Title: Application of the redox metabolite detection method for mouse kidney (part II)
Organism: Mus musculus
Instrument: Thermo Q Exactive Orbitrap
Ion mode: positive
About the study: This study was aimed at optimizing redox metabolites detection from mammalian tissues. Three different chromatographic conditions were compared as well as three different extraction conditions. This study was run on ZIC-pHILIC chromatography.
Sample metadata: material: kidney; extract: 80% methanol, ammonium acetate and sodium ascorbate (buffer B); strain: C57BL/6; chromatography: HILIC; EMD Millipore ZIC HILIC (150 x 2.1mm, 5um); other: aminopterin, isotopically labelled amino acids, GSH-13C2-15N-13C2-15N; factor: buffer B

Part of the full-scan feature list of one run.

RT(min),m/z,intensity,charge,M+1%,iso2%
6.25,120.065,3.0e5,-,-,-
6.25,102.055,2.5e5,-,-,-
6.25,436.342,1.6e5,-,-,-
6.25,227.079,1.5e5,-,-,-
6.25,233.915,1.4e5,-,-,-
6.25,282.221,1.1e5,-,-,-
6.25,867.189,1.1e5,-,-,-
6.25,409.184,9.1e4,-,-,-
6.25,782.568,8.6e4,-,-,-
6.28,387.176,1.8e5,-,-,-
6.28,171.100,1.0e5,-,-,-
6.28,157.134,6.7e4,-,-,-
6.28,140.053,6.5e4,-,-,-
6.30,339.059,2.8e5,-,-,-
6.30,316.175,1.3e5,-,-,-
6.30,406.209,1.1e5,-,-,-
6.30,103.956,1.1e5,-,-,-
6.30,252.159,9.5e4,-,-,-
6.30,240.096,9.2e4,-,-,-
6.30,196.133,8.2e4,-,-,-
6.30,121.966,7.9e4,-,-,-
6.30,684.202,7.7e4,-,-,-
6.30,815.697,6.3e4,-,-,-
6.30,149.013,6.2e4,-,-,-
6.30,177.091,6.1e4,-,-,-
6.30,239.128,5.6e4,-,-,-
6.30,73.065,5.5e4,-,-,-
6.30,127.112,5.3e4,-,-,-
6.30,191.048,4.8e4,-,-,-
6.30,142.123,4.7e4,-,-,-
6.33,407.269,1.9e5,1,30,-
6.33,251.070,7.1e4,-,-,-
6.33,340.268,6.2e4,-,-,-
6.33,180.159,6.1e4,-,-,-
6.33,173.165,5.4e4,-,-,-
6.33,232.129,5.2e4,-,-,-
6.33,183.102,5.1e4,-,-,-
6.33,814.687,5.1e4,-,-,-
6.33,338.341,4.6e4,-,-,-
6.35,203.103,2.4e5,-,-,-
6.35,272.125,1.9e5,-,-,-
6.35,129.066,1.2e5,-,-,-
6.35,185.117,4.0e4,-,-,-
6.38,186.149,1.0e5,-,-,-
6.38,392.288,9.8e4,-,-,-
6.38,138.061,9.7e4,-,-,-
6.38,174.113,6.6e4,-,-,-
6.38,222.113,5.1e4,-,-,-
6.38,294.206,3.9e4,-,-,-
6.40,203.139,1.3e5,-,-,-
6.40,261.242,8.0e4,-,-,-
6.40,482.405,3.9e4,-,-,-
6.43,176.128,2.2e5,-,-,-
6.43,231.000,1.7e5,-,-,-
6.43,218.113,1.4e5,-,-,-
6.43,116.053,6.2e4,-,-,-
6.43,350.326,6.2e4,-,-,-
6.43,251.139,6.1e4,-,-,-
6.43,116.107,5.6e4,-,-,-
6.43,258.108,5.6e4,-,-,-
6.43,159.157,5.4e4,-,-,-
6.43,152.071,4.8e4,-,-,-
6.43,183.138,4.1e4,-,-,-
6.45,119.016,2.3e5,-,-,-
6.45,162.112,1.2e5,-,-,-
6.45,201.087,1.1e5,-,-,-
6.45,147.076,1.0e5,-,-,-
6.45,273.253,7.4e4,-,-,-
6.45,117.139,5.7e4,-,-,-
6.45,488.358,4.7e4,-,-,-
6.48,113.000,5.7e5,-,-,-
6.48,209.018,3.2e5,-,-,-
6.48,267.155,2.5e5,-,-,-
6.48,159.149,9.2e4,-,-,-
6.48,212.104,6.1e4,-,-,-
6.48,282.048,5.9e4,-,-,-
6.48,184.108,5.6e4,-,-,-
6.48,327.078,5.2e4,-,-,-
6.48,445.179,4.8e4,-,-,-
6.48,136.043,4.5e4,-,-,-
6.48,394.353,3.8e4,-,-,-
6.48,493.350,3.8e4,-,-,-
6.50,423.197,1.8e5,-,-,-
6.50,232.094,1.2e5,-,-,-
6.50,297.058,7.2e4,-,-,-
6.50,286.996,6.1e4,-,-,-
6.50,105.954,5.7e4,-,-,-
6.50,138.099,4.2e4,-,-,-
6.50,304.899,4.0e4,-,-,-
6.53,199.063,1.2e5,-,-,-
6.53,159.076,1.1e5,-,-,-
6.53,198.087,7.4e4,-,-,-
6.53,140.062,5.0e4,-,-,-
6.53,251.047,3.7e4,-,-,-
6.55,186.076,3.6e5,-,-,-
6.55,112.051,3.1e5,-,-,-
6.55,266.074,3.0e5,1,12,-
6.55,508.276,2.4e5,1,30,-
6.55,838.165,8.0e4,-,-,-
6.55,476.198,6.0e4,-,-,-
6.55,149.060,4.5e4,-,-,-
6.55,111.055,4.2e4,-,-,-
6.55,371.129,4.2e4,-,-,-
6.58,260.053,1.6e5,-,-,-
6.58,168.066,7.8e4,-,-,-
6.58,156.102,4.2e4,-,-,-
6.60,275.160,1.1e5,-,-,-
6.60,126.055,5.7e4,-,-,-
6.60,289.176,5.3e4,-,-,-
6.60,215.164,4.4e4,-,-,-
6.60,237.169,3.9e4,-,-,-
6.63,318.166,2.3e5,-,-,-
6.63,205.090,1.0e5,-,-,-
6.63,141.066,6.2e4,-,-,-
6.63,400.887,4.9e4,-,-,-
6.63,297.144,4.7e4,-,-,-
6.63,217.082,4.0e4,-,-,-
6.65,128.953,4.0e5,-,-,-
6.65,191.103,2.5e5,-,-,-
6.65,322.187,6.2e4,-,-,-
6.65,340.148,4.7e4,-,-,-
6.65,274.128,4.7e4,-,-,-
6.65,256.129,4.1e4,-,-,-
6.68,295.129,3.3e5,1,16,-
6.68,217.068,6.3e4,-,-,-
6.68,214.191,5.8e4,-,-,-
6.68,245.161,5.3e4,-,-,-
6.68,277.180,4.7e4,-,-,-
6.70,229.155,4.7e5,1,14,-
6.70,224.113,1.8e5,-,-,-
6.70,187.108,1.5e5,-,-,-
6.70,283.126,7.7e4,-,-,-
6.70,165.091,4.6e4,-,-,-
6.73,190.013,9.3e4,-,-,-
6.73,246.094,9.1e4,-,-,-
6.73,198.099,7.2e4,-,-,-
6.73,245.077,6.0e4,-,-,-
6.73,183.138,4.4e4,-,-,-
6.73,212.979,4.3e4,-,-,-
6.75,175.023,5.2e5,-,-,-
6.75,174.039,2.7e5,-,-,-
6.75,153.041,2.5e5,-,-,-
6.75,267.059,2.3e5,-,-,-
6.75,194.048,1.7e5,-,-,-
6.75,322.910,9.4e4,-,-,-
6.75,209.059,5.8e4,-,-,-
6.75,208.082,5.1e4,-,-,-
6.75,177.055,4.3e4,-,-,-
6.75,306.300,4.1e4,-,-,-
6.75,156.991,3.9e4,-,-,-
6.75,205.082,3.8e4,-,-,-
6.75,100.039,3.7e4,-,-,-
6.78,197.005,2.2e5,-,-,-
6.78,301.150,1.9e5,-,-,-
6.78,187.058,1.4e5,-,-,-
6.78,218.987,9.9e4,-,-,-
6.78,172.169,8.4e4,-,-,-
6.78,182.048,7.6e4,-,-,-
6.78,251.070,5.5e4,-,-,-
6.78,168.946,5.1e4,-,-,-
6.78,358.186,4.1e4,-,-,-
6.80,282.120,3.4e5,-,-,-
6.80,190.997,7.9e4,-,-,-
6.83,222.113,4.3e4,-,-,-
6.85,204.134,2.4e5,-,-,-
6.85,188.128,2.1e5,-,-,-
6.88,351.008,4.4e4,-,-,-
6.88,432.238,4.3e4,-,-,-
6.88,220.956,4.1e4,-,-,-
6.90,148.097,4.9e5,1,7,-
6.90,160.097,3.1e5,-,-,-
6.90,198.974,2.5e5,-,-,-
6.90,172.037,1.7e5,-,-,-
6.90,170.084,1.6e5,-,-,-
6.90,158.045,1.1e5,-,-,-
6.90,234.918,5.2e4,-,-,-
6.90,200.068,4.7e4,-,-,-
6.90,258.078,4.0e4,-,-,-
6.93,176.992,2.0e5,-,-,-
6.93,125.071,2.0e5,-,-,-
6.93,185.165,1.9e5,-,-,-
6.93,144.927,1.1e5,-,-,-
6.93,160.120,7.4e4,-,-,-
6.93,170.082,6.8e4,-,-,-
6.93,292.175,6.6e4,-,-,-
6.93,244.111,6.0e4,-,-,-
6.93,197.053,5.2e4,-,-,-
6.93,109.101,4.9e4,-,-,-
6.93,202.922,4.2e4,-,-,-
6.95,175.071,2.3e5,-,-,-
6.95,195.038,7.7e4,-,-,-
6.95,330.337,3.8e4,-,-,-
6.98,280.150,1.5e5,-,-,-
6.98,125.090,1.2e5,-,-,-
6.98,243.170,1.2e5,-,-,-
6.98,173.056,1.1e5,-,-,-
6.98,304.103,9.9e4,-,-,-
6.98,222.043,9.1e4,-,-,-
6.98,170.102,8.3e4,-,-,-
6.98,302.160,8.0e4,-,-,-
